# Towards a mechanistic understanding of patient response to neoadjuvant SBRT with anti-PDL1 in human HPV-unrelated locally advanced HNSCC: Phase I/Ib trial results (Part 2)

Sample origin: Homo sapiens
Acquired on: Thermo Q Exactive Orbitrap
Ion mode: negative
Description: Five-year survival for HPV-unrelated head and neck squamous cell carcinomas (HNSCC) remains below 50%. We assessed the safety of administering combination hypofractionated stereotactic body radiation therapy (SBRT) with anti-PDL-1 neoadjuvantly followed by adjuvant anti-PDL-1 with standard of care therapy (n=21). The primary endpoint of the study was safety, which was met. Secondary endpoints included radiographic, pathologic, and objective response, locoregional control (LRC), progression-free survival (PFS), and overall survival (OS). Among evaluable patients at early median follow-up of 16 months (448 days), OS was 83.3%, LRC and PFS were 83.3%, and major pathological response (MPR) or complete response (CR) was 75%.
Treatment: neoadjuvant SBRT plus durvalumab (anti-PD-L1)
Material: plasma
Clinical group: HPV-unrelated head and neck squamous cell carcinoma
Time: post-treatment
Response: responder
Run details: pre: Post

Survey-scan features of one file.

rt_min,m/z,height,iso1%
4.85,434.724,5.7e3,-
4.85,181.072,3.6e3,-
4.86,240.945,5.3e3,-
4.86,190.887,4.8e3,-
4.86,164.082,4.4e3,-
4.86,117.986,3.8e3,-
4.90,177.859,5.4e3,-
4.90,171.076,5.4e3,-
4.90,154.013,4.1e3,-
4.91,130.058,6.2e3,-
4.91,153.041,4.9e3,-
4.91,164.010,4.8e3,-
4.91,142.086,3.9e3,-
4.91,163.050,4.4e3,-
4.91,144.065,4.1e3,-
4.92,172.141,4.4e3,-
4.92,155.081,4.3e3,-
4.95,142.995,5.6e3,-
4.95,293.943,4.6e3,-
4.95,109.022,4.1e3,-
4.96,163.025,4.5e3,-
